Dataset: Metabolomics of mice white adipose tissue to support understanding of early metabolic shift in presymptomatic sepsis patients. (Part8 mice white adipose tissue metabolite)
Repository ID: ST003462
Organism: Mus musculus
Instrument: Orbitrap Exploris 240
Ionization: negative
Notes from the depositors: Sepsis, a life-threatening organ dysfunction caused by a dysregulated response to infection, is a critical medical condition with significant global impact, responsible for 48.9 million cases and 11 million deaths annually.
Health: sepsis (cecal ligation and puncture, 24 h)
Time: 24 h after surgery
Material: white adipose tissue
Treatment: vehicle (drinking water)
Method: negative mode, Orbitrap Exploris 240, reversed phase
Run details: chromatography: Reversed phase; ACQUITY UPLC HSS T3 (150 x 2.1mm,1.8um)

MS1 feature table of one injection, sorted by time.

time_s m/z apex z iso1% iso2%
61 179.936 1.8e5 - - -
61 402.917 1.8e5 1 28 -
61 548.852 1.7e5 - - -
61 450.844 1.2e5 - - -
61 138.869 7.6e4 - - -
61 118.966 7.6e4 - - -
61 532.875 7.3e4 - - -
61 205.936 6.8e4 - - -
61 365.884 6.4e4 - - -
61 100.914 6.0e4 - - -
61 275.906 6.0e4 - - -
61 325.881 5.5e4 - - -
61 328.894 5.4e4 - - -
61 92.920 5.2e4 - - -
61 317.886 5.0e4 - - -
61 308.906 4.9e4 - - -
61 161.926 4.9e4 - - -
61 322.887 4.8e4 - - -
61 694.787 4.3e4 - - -
61 150.954 4.1e4 - - -
61 421.841 3.7e4 - - -
61 291.883 3.6e4 - - -
61 550.849 3.6e4 - - -
61 438.864 3.5e4 - - -
61 102.989 3.4e4 - - -
61 148.900 3.2e4 - - -
61 134.875 2.0e5 - - -
61 302.874 1.8e5 1 23 -
61 294.880 1.3e5 1 29 49
61 180.862 1.1e5 - - -
61 306.869 1.1e5 - - -
61 178.865 1.1e5 - - -
61 144.904 8.6e4 - - -
61 312.903 8.2e4 - - -
61 334.825 5.8e4 - - -
61 154.933 5.6e4 - - -
61 188.894 5.4e4 - - -
61 276.876 5.4e4 - - -
61 182.860 5.3e4 - - -
61 306.829 5.3e4 - - -
61 117.936 5.0e4 - - -
61 110.943 4.9e4 - - -
61 102.911 4.8e4 - - -
61 274.879 4.7e4 - - -
61 305.909 4.6e4 - - -
61 314.900 4.4e4 - - -
61 336.821 4.2e4 - - -
61 278.874 4.2e4 - - -
61 318.852 4.1e4 - - -
61 327.878 4.1e4 - - -
61 308.826 3.8e4 - - -
61 305.871 3.6e4 - - -
61 112.940 3.5e4 - - -
61 276.897 3.5e4 - - -
61 159.878 3.5e4 - - -
61 149.937 3.5e4 - - -
61 305.822 3.4e4 - - -
61 326.792 3.4e4 - - -
61 156.930 3.2e4 - - -
61 136.984 3.2e4 - - -
61 297.878 3.2e4 - - -
62 168.836 1.7e5 - - -
62 220.909 6.9e4 - - -
62 140.868 4.8e4 - - -
63 98.907 1.8e5 - - -
63 226.966 1.7e5 - - -
63 100.905 4.6e4 - - -
64 192.929 7.0e4 - - -
64 338.988 3.7e4 - - -
65 326.903 1.9e5 - - -
65 564.832 1.8e5 - - -
65 258.916 1.6e5 - - -
65 84.991 1.1e5 - - -
65 336.016 7.4e4 - - -
65 386.940 4.1e4 - - -
65 371.901 3.9e4 - - -
65 216.928 1.5e5 - - -
65 198.918 1.1e5 - - -
67 193.035 2.0e5 - - -
67 203.074 1.8e5 - - -
68 136.910 1.5e5 - - -
68 203.087 1.5e5 - - -
68 159.860 9.5e4 - - -
69 219.082 1.2e5 - - -
69 157.863 1.1e5 - - -
69 243.755 9.3e4 - - -
71 196.029 1.8e5 - - -
71 211.831 1.6e5 - - -
71 206.840 1.2e5 - - -
71 162.850 4.4e4 - - -
71 127.051 1.9e5 - - -
71 181.838 1.1e5 - - -
71 123.878 9.9e4 - - -
72 242.916 1.1e5 - - -
72 224.827 1.1e5 - - -
72 222.830 8.6e4 - - -
73 245.043 1.9e5 - - -
73 195.051 1.8e5 - - -
73 141.868 1.3e5 - - -
73 131.083 1.0e5 - - -
